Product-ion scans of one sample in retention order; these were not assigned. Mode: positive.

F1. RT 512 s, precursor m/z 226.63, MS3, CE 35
m/z 114.918: 3.1
m/z 151.633: 4.9
m/z 217.714: 100.0

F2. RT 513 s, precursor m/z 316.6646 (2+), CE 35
m/z 144.867: 1.1
m/z 162.837: 2.1
m/z 217.627: 2.1
m/z 226.703: 13.6
m/z 235.571: 5.9
m/z 262.384: 1.0
m/z 298.748: 23.1
m/z 307.647: 100.0
m/z 308.559: 3.5
m/z 434.362: 2.0
m/z 452.326: 5.9
m/z 453.693: 1.3
m/z 470.484: 18.8

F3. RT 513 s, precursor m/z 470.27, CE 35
m/z 232.122: 21.8
m/z 234.231: 12.4
m/z 272.243: 16.5
m/z 332.209: 17.0
m/z 344.321: 8.5
m/z 365.218: 9.7
m/z 378.395: 11.7
m/z 383.397: 12.5
m/z 388.791: 12.5
m/z 396.298: 8.2
m/z 416.320: 7.2
m/z 425.351: 8.2
m/z 434.314: 76.1
m/z 452.331: 100.0

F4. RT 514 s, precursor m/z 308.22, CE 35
m/z 184.912: 15.7
m/z 188.125: 5.3
m/z 203.129: 4.5
m/z 217.958: 5.6
m/z 234.138: 9.4
m/z 239.177: 8.2
m/z 254.183: 6.9
m/z 267.160: 3.6
m/z 272.230: 56.2
m/z 275.009: 6.4
m/z 290.198: 100.0
m/z 291.215: 5.1
m/z 298.683: 32.3
m/z 302.254: 3.2

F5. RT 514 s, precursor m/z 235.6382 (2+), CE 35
m/z 139.067: 4.0
m/z 154.388: 4.2
m/z 176.012: 2.7
m/z 179.063: 14.6
m/z 179.938: 3.4
m/z 188.967: 4.8
m/z 190.102: 3.7
m/z 193.557: 4.2
m/z 207.325: 4.6
m/z 217.065: 15.4
m/z 217.715: 26.8
m/z 226.666: 100.0
m/z 290.240: 13.3
m/z 308.390: 27.9

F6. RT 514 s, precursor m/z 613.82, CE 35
m/z 337.191: 74.7
m/z 394.308: 22.8
m/z 404.161: 48.0
m/z 407.668: 46.0
m/z 435.180: 21.4
m/z 435.805: 62.2
m/z 515.877: 100.0
m/z 523.008: 35.1
m/z 523.690: 59.3
m/z 525.973: 55.2
m/z 577.062: 47.1
m/z 578.397: 62.0
m/z 581.691: 48.8
m/z 585.084: 85.4

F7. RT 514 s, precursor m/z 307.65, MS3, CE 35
m/z 176.042: 1.9
m/z 193.200: 1.1
m/z 214.769: 1.2
m/z 217.554: 1.8
m/z 226.630: 4.3
m/z 232.309: 1.1
m/z 259.674: 3.4
m/z 272.217: 2.4
m/z 274.594: 3.1
m/z 289.675: 16.7
m/z 298.774: 100.0

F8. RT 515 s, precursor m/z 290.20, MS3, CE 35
m/z 109.963: 4.5
m/z 111.923: 3.4
m/z 146.002: 3.5
m/z 201.262: 16.8
m/z 216.401: 8.5
m/z 218.142: 3.4
m/z 218.942: 3.6
m/z 247.215: 3.3
m/z 254.041: 4.0
m/z 261.094: 62.6
m/z 272.269: 100.0
m/z 273.169: 96.5
m/z 273.891: 8.1
m/z 280.740: 10.3

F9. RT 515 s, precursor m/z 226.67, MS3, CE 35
m/z 145.004: 5.6
m/z 151.396: 2.0
m/z 169.881: 8.6
m/z 176.158: 4.1
m/z 193.731: 8.6
m/z 208.506: 9.2
m/z 217.644: 100.0

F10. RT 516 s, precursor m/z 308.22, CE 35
m/z 129.022: 5.0
m/z 153.028: 3.3
m/z 170.210: 3.1
m/z 185.201: 3.8
m/z 188.127: 7.4
m/z 203.202: 13.4
m/z 216.164: 5.7
m/z 226.943: 3.1
m/z 234.134: 15.0
m/z 239.254: 10.2
m/z 254.305: 7.1
m/z 272.171: 43.5
m/z 273.235: 4.9
m/z 290.217: 100.0

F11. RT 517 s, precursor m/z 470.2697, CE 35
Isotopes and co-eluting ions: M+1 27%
m/z 234.247: 2.5
m/z 254.169: 13.4
m/z 291.288: 6.7
m/z 332.333: 17.7
m/z 350.278: 7.8
m/z 365.417: 6.5
m/z 378.354: 6.2
m/z 383.274: 4.6
m/z 386.053: 3.9
m/z 398.436: 2.1
m/z 401.483: 2.6
m/z 416.276: 5.7
m/z 434.322: 60.9
m/z 452.342: 100.0

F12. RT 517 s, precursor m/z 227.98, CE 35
m/z 152.051: 1.3
m/z 154.154: 4.0
m/z 182.116: 4.8
m/z 186.916: 100.0
m/z 189.928: 2.0
m/z 191.062: 2.7
m/z 204.053: 2.0
m/z 210.026: 6.9
m/z 211.128: 5.9

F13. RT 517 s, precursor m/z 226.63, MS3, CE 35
m/z 66.296: 1.2
m/z 82.656: 1.4
m/z 144.808: 1.7
m/z 217.672: 100.0

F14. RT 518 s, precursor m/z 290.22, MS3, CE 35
m/z 153.178: 4.3
m/z 160.107: 8.3
m/z 200.124: 6.9
m/z 211.906: 6.0
m/z 216.037: 16.9
m/z 221.275: 21.9
m/z 242.030: 6.4
m/z 254.155: 36.1
m/z 257.266: 6.4
m/z 259.947: 5.8
m/z 261.178: 51.1
m/z 266.869: 4.2
m/z 272.279: 100.0
m/z 273.266: 53.6

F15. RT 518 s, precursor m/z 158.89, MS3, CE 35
m/z 96.911: 100.0
m/z 114.854: 21.4

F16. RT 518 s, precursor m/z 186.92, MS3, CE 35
m/z 96.822: 19.0
m/z 114.720: 38.1
m/z 124.923: 45.8
m/z 142.860: 46.9
m/z 145.908: 100.0
m/z 156.638: 9.6
m/z 163.559: 12.2
m/z 168.943: 25.2

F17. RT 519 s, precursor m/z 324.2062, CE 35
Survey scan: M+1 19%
m/z 211.948: 2.5
m/z 268.136: 100.0

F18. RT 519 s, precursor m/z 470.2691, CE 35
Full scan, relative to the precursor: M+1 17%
m/z 232.166: 20.4
m/z 272.244: 11.4
m/z 291.320: 8.8
m/z 332.228: 10.7
m/z 344.091: 9.4
m/z 350.320: 6.0
m/z 362.442: 5.9
m/z 365.342: 13.4
m/z 378.143: 12.0
m/z 396.176: 9.1
m/z 398.245: 7.2
m/z 416.220: 9.9
m/z 434.388: 80.7
m/z 452.338: 100.0

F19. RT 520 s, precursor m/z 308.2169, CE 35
m/z 128.965: 4.9
m/z 170.062: 4.3
m/z 185.115: 6.6
m/z 188.139: 4.2
m/z 203.085: 5.6
m/z 216.082: 4.8
m/z 219.131: 3.3
m/z 221.077: 7.9
m/z 234.061: 10.1
m/z 239.100: 11.2
m/z 254.273: 6.2
m/z 272.178: 49.4
m/z 290.176: 100.0
m/z 298.689: 34.5

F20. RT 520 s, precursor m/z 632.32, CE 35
m/z 272.134: 13.9
m/z 350.344: 18.7
m/z 369.928: 42.2
m/z 394.058: 14.5
m/z 417.125: 13.3
m/z 453.299: 27.8
m/z 476.709: 10.9
m/z 540.469: 16.6
m/z 542.507: 15.1
m/z 596.240: 100.0
m/z 607.025: 54.3
m/z 613.874: 27.1
m/z 614.525: 29.1
m/z 618.192: 35.3

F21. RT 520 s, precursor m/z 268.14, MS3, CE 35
m/z 184.082: 1.5
m/z 212.109: 100.0
m/z 252.068: 4.6

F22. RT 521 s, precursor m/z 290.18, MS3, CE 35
m/z 96.173: 8.9
m/z 97.672: 5.5
m/z 156.843: 3.3
m/z 165.188: 9.5
m/z 191.055: 7.2
m/z 203.316: 8.7
m/z 204.149: 11.0
m/z 217.983: 7.3
m/z 220.757: 21.8
m/z 254.398: 29.4
m/z 261.230: 84.6
m/z 272.276: 100.0
m/z 273.253: 80.4
m/z 280.740: 11.8

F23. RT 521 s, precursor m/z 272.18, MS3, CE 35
m/z 113.095: 5.2
m/z 126.979: 4.6
m/z 155.198: 13.9
m/z 180.199: 6.8
m/z 182.554: 1.9
m/z 185.032: 100.0
m/z 201.335: 21.9
m/z 203.090: 30.1
m/z 215.438: 7.0
m/z 218.331: 6.7
m/z 236.168: 10.7
m/z 243.213: 6.4
m/z 254.174: 41.8
m/z 254.823: 23.4

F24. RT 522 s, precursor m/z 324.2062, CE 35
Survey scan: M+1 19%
m/z 212.110: 1.2
m/z 268.160: 100.0

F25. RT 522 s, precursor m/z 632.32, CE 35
m/z 198.162: 10.5
m/z 331.984: 10.1
m/z 378.333: 13.3
m/z 381.094: 14.5
m/z 425.329: 13.6
m/z 452.098: 13.5
m/z 470.234: 12.5
m/z 494.167: 16.8
m/z 494.956: 12.2
m/z 506.255: 24.5
m/z 512.247: 18.1
m/z 560.498: 11.4
m/z 596.321: 100.0
m/z 614.467: 26.3

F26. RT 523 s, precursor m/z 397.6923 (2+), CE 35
m/z 235.667: 7.2
m/z 298.778: 6.8
m/z 307.754: 14.5
m/z 317.048: 14.3
m/z 329.110: 6.1
m/z 370.898: 6.8
m/z 379.801: 31.0
m/z 388.726: 100.0
m/z 389.337: 10.8
m/z 391.861: 6.0
m/z 470.485: 8.7
m/z 596.548: 9.3
m/z 614.394: 7.8
m/z 632.374: 18.4

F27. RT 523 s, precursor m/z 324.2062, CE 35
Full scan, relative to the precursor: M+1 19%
m/z 223.147: 2.7
m/z 268.182: 26.5
m/z 269.149: 100.0
m/z 283.067: 1.5
m/z 284.101: 1.5
m/z 306.929: 3.6

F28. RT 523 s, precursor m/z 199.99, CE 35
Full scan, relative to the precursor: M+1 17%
m/z 70.081: 1.2
m/z 97.132: 1.9
m/z 106.870: 2.5
m/z 110.028: 2.2
m/z 116.043: 1.3
m/z 125.990: 4.0
m/z 152.047: 1.9
m/z 154.183: 5.8
m/z 158.815: 100.0
m/z 163.972: 5.3
m/z 170.049: 1.1
m/z 182.194: 20.4
m/z 183.115: 2.2

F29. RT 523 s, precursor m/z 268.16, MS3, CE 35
m/z 184.090: 2.7
m/z 212.120: 100.0
m/z 252.204: 9.3

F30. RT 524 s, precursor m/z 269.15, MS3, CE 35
m/z 184.196: 2.7
m/z 212.073: 22.7
m/z 213.099: 100.0
m/z 251.169: 1.4
m/z 253.164: 9.7

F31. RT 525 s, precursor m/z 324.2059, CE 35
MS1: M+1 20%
m/z 212.068: 2.6
m/z 268.242: 100.0

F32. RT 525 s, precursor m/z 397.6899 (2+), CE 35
m/z 162.904: 5.8
m/z 238.904: 2.7
m/z 287.919: 2.9
m/z 298.520: 3.8
m/z 307.671: 27.7
m/z 310.228: 7.8
m/z 316.745: 10.4
m/z 370.826: 5.4
m/z 379.755: 38.1
m/z 388.689: 100.0
m/z 452.243: 9.0
m/z 595.885: 3.8
m/z 613.616: 2.9
m/z 632.418: 5.4

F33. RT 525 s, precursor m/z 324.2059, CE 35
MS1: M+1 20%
m/z 268.092: 10.0
m/z 269.216: 100.0
m/z 278.949: 5.8
m/z 280.019: 2.2
m/z 297.031: 7.6

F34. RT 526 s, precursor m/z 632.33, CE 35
m/z 396.281: 15.7
m/z 434.313: 14.8
m/z 478.390: 10.7
m/z 494.404: 22.2
m/z 506.497: 50.7
m/z 509.308: 22.4
m/z 542.332: 12.8
m/z 545.472: 34.0
m/z 559.322: 44.6
m/z 578.370: 26.2
m/z 592.238: 27.6
m/z 596.354: 93.9
m/z 614.204: 100.0
m/z 614.887: 10.1

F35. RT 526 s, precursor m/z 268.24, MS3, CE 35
m/z 184.212: 2.3
m/z 212.062: 100.0
m/z 252.096: 9.4

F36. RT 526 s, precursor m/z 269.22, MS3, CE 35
m/z 120.977: 2.3
m/z 157.034: 1.8
m/z 212.070: 29.3
m/z 213.092: 100.0
m/z 239.851: 1.2
m/z 253.269: 7.4
m/z 254.216: 1.8

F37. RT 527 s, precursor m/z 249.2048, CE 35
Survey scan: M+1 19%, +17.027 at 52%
m/z 108.911: 1.2
m/z 116.836: 11.4
m/z 134.909: 1.5
m/z 172.922: 100.0
m/z 174.945: 7.3
m/z 191.180: 2.2
m/z 193.136: 3.9
m/z 202.909: 2.0
m/z 206.969: 2.3
m/z 225.892: 1.1
m/z 228.914: 1.2
m/z 231.035: 22.8
m/z 243.197: 2.3
m/z 243.913: 3.9

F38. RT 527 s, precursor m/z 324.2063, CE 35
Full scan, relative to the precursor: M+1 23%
m/z 212.152: 2.2
m/z 213.106: 2.2
m/z 241.148: 1.3
m/z 268.244: 29.7
m/z 269.131: 100.0
m/z 284.165: 1.4
m/z 307.249: 2.1
m/z 319.788: 1.3

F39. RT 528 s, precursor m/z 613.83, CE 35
m/z 216.277: 27.7
m/z 257.077: 57.4
m/z 470.497: 100.0
m/z 557.562: 67.2
m/z 567.703: 26.9
m/z 576.951: 15.4
m/z 595.421: 51.8
m/z 596.599: 74.3

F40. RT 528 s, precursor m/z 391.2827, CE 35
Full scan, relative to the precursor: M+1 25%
m/z 148.983: 64.4
m/z 149.916: 91.8
m/z 166.876: 45.1
m/z 168.147: 5.9
m/z 221.794: 11.8
m/z 246.231: 15.0
m/z 279.904: 100.0
m/z 285.686: 7.8
m/z 337.202: 12.0
m/z 346.333: 18.2
m/z 350.861: 30.2
m/z 354.144: 49.4
m/z 364.202: 52.7
m/z 382.961: 50.3

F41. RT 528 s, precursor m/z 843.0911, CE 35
m/z 354.439: 100.0

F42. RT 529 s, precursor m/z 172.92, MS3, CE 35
m/z 58.947: 100.0
m/z 114.800: 85.4

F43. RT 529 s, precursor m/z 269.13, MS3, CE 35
m/z 185.061: 3.2
m/z 212.071: 37.4
m/z 213.168: 100.0
m/z 253.003: 3.1

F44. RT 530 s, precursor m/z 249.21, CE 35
m/z 101.003: 5.5
m/z 114.857: 24.3
m/z 123.095: 1.5
m/z 159.047: 1.5
m/z 173.002: 100.0
m/z 175.146: 5.2
m/z 193.036: 1.7
m/z 202.981: 2.6
m/z 205.033: 3.2
m/z 213.230: 1.5
m/z 218.996: 1.5
m/z 230.974: 11.5
m/z 240.169: 3.4
m/z 243.147: 2.4

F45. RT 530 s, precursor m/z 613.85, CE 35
m/z 345.370: 46.0
m/z 409.347: 27.8
m/z 420.150: 22.8
m/z 433.983: 100.0
m/z 435.348: 40.0
m/z 493.934: 23.7
m/z 581.306: 22.8
m/z 594.067: 25.4

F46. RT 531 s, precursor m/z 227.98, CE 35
m/z 154.013: 4.0
m/z 168.884: 2.6
m/z 172.031: 2.7
m/z 182.089: 2.0
m/z 183.121: 1.6
m/z 186.900: 100.0
m/z 190.829: 1.7
m/z 197.793: 2.2
m/z 199.101: 2.2
m/z 200.152: 2.6
m/z 204.949: 1.8
m/z 209.075: 10.1
m/z 210.096: 14.8
m/z 210.990: 2.3

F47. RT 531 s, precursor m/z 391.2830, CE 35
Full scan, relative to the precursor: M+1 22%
m/z 148.971: 100.0
m/z 149.989: 46.7
m/z 167.038: 15.3
m/z 226.883: 5.4
m/z 260.984: 18.2
m/z 278.869: 38.5
m/z 279.865: 40.6
m/z 296.904: 7.9
m/z 347.316: 7.8
m/z 350.873: 27.2
m/z 371.202: 28.6
m/z 373.904: 7.1
m/z 375.352: 22.2
m/z 380.321: 23.3

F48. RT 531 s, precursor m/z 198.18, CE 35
m/z 71.017: 14.5
m/z 78.972: 18.5
m/z 82.946: 42.6
m/z 85.870: 23.5
m/z 95.898: 17.8
m/z 106.896: 15.3
m/z 108.844: 14.2
m/z 114.154: 66.1
m/z 121.018: 35.4
m/z 127.976: 18.4
m/z 155.892: 24.2
m/z 156.847: 100.0
m/z 169.963: 32.6
m/z 180.054: 65.2

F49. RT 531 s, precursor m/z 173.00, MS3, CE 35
m/z 58.784: 23.2
m/z 114.966: 100.0
m/z 116.918: 35.8

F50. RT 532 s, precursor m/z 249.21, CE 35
m/z 116.920: 9.2
m/z 132.984: 2.4
m/z 158.954: 1.8
m/z 161.101: 2.7
m/z 172.959: 100.0
m/z 175.094: 6.9
m/z 190.874: 2.1
m/z 193.010: 4.2
m/z 203.139: 2.0
m/z 208.956: 2.0
m/z 220.885: 4.3
m/z 222.916: 2.3
m/z 231.010: 16.7
m/z 240.842: 2.3

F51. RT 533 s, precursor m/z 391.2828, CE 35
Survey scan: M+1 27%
m/z 166.946: 42.3
m/z 168.217: 23.4
m/z 261.936: 22.5
m/z 315.024: 70.9
m/z 347.906: 40.4
m/z 351.422: 29.3
m/z 363.012: 24.7
m/z 368.804: 100.0
m/z 377.149: 92.3

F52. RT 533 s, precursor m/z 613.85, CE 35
m/z 378.447: 40.7
m/z 448.943: 19.3
m/z 451.994: 42.6
m/z 458.065: 10.0
m/z 563.498: 100.0
m/z 577.069: 28.8
m/z 577.936: 19.2
m/z 596.070: 33.2

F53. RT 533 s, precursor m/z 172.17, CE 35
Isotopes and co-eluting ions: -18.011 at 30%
m/z 126.015: 23.0
m/z 130.743: 100.0
m/z 144.034: 14.1
m/z 148.798: 1.5
m/z 154.028: 23.9

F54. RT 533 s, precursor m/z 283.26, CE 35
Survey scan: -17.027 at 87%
m/z 81.099: 4.4
m/z 109.048: 9.9
m/z 135.144: 7.0
m/z 149.182: 7.6
m/z 157.196: 10.6
m/z 164.983: 11.4
m/z 170.825: 4.7
m/z 199.182: 8.2
m/z 236.855: 5.7
m/z 241.806: 32.2
m/z 247.183: 44.4
m/z 265.205: 100.0
m/z 266.210: 7.2
m/z 267.936: 5.5

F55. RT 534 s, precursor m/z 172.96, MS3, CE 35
m/z 59.174: 7.7
m/z 114.759: 29.0
m/z 116.953: 100.0

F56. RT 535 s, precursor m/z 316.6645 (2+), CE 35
m/z 144.783: 2.3
m/z 162.875: 5.6
m/z 225.415: 4.6
m/z 226.802: 16.4
m/z 235.749: 6.9
m/z 271.092: 2.5
m/z 280.627: 3.4
m/z 289.660: 12.4
m/z 298.878: 28.8
m/z 307.669: 100.0
m/z 308.271: 11.3
m/z 407.669: 4.5
m/z 452.417: 13.1
m/z 470.321: 33.7

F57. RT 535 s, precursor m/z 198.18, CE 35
m/z 80.907: 20.9
m/z 82.877: 65.6
m/z 95.057: 35.9
m/z 97.000: 69.1
m/z 108.967: 20.1
m/z 111.111: 27.5
m/z 120.953: 40.2
m/z 128.019: 36.4
m/z 152.030: 35.3
m/z 153.948: 29.8
m/z 156.074: 20.6
m/z 156.887: 90.8
m/z 163.040: 20.5
m/z 180.129: 100.0

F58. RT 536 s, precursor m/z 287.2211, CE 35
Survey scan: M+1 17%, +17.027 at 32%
m/z 141.050: 6.3
m/z 198.991: 23.0
m/z 222.832: 5.6
m/z 225.134: 6.2
m/z 254.315: 25.9
m/z 259.148: 24.2
m/z 266.302: 9.2
m/z 269.080: 100.0
m/z 270.155: 17.1
m/z 275.274: 22.8
m/z 276.234: 9.4
m/z 277.781: 44.9
m/z 279.279: 15.5
m/z 279.897: 7.7

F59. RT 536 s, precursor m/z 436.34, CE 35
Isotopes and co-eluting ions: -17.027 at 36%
m/z 259.902: 1.5
m/z 331.796: 2.6
m/z 347.940: 4.6
m/z 362.229: 6.4
m/z 377.033: 2.5
m/z 377.938: 3.6
m/z 391.143: 100.0
m/z 395.245: 2.4
m/z 420.174: 1.5

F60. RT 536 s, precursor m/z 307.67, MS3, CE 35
m/z 144.846: 12.3
m/z 203.099: 5.9
m/z 208.892: 10.6
m/z 232.676: 6.8
m/z 281.404: 4.6
m/z 289.717: 12.8
m/z 298.764: 100.0

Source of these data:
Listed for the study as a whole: food metagenome, blank sample
Mass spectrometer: LTQ-FT (Thermo Fisher Scientific)
Sample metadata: organism: food metagenome; food: Bread
Dataset: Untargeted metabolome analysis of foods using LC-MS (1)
